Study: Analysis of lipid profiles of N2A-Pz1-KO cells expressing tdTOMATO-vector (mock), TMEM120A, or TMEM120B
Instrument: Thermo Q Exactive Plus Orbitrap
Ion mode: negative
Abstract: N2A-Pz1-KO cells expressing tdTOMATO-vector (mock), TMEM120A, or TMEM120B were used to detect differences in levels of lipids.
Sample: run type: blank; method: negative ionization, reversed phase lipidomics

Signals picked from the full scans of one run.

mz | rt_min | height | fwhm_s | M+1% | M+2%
203.0232 | 6.08 | 6.5e4 | 51 | - | -
218.9597 | 6.12 | 4.9e4 | 3 | - | -
235.9736 | 6.12 | 4.6e4 | 2 | - | -
211.1340 | 6.17 | 7.7e4 | 4 | - | -
235.9737 | 6.19 | 5.4e4 | 38 | - | -
220.9960 | 6.22 | 7.6e4 | 36 | - | -
211.1340 | 6.28 | 7.6e4 | 4 | - | -
202.9875 | 6.34 | 7.0e4 | 6 | - | -
335.1475 | 6.38 | 2.5e4 | 12 | - | -
209.1547 | 6.38 | 6.5e4 | 11 | 19 | -
202.9875 | 6.46 | 6.9e4 | 17 | - | -
445.9760 | 6.46 | 1.7e4 | 20 | - | -
380.9765 | 6.47 | 2.4e4 | 16 | - | -
401.1606 | 6.51 | 3.1e4 | 15 | - | -
462.1850 | 6.57 | 6.6e4 | 11 | - | -
331.1221 | 6.57 | 2.6e4 | 20 | - | -
477.1766 | 6.59 | 3.8e4 | 13 | 35 | -
218.9598 | 6.59 | 3.3e4 | 29 | - | -
421.1423 | 6.60 | 2.3e4 | 10 | - | -
447.1931 | 6.63 | 4.4e4 | 11 | - | -
431.1713 | 6.63 | 2.6e4 | 11 | - | -
211.0976 | 6.70 | 3.8e4 | 8 | - | -
202.9875 | 6.71 | 6.2e4 | 10 | - | -
447.1343 | 6.75 | 4.0e4 | 13 | 32 | -
239.0597 | 6.76 | 4.2e4 | 7 | - | -
221.0249 | 6.76 | 2.8e4 | 3 | - | -
430.9737 | 6.76 | 2.5e4 | 29 | - | -
303.1449 | 6.77 | 4.3e4 | 30 | - | -
497.1672 | 6.80 | 4.1e4 | 60 | - | -
248.0801 | 6.84 | 3.8e4 | 30 | - | -
249.1530 | 6.85 | 2.1e4 | 36 | - | -
221.0251 | 6.86 | 2.3e4 | 15 | - | -
223.0283 | 6.89 | 5.2e4 | 20 | - | -
224.0235 | 6.89 | 2.7e4 | 10 | - | -
240.0593 | 6.90 | 3.4e4 | 16 | - | -
213.1497 | 6.93 | 8.0e4 | 101 | - | -
202.9875 | 6.95 | 5.2e4 | 40 | - | -
241.0566 | 6.95 | 2.1e4 | 17 | - | -
270.2075 | 7.01 | 3.2e4 | 29 | 20 | -
544.9660 | 7.02 | 7.8e4 | 20 | - | -
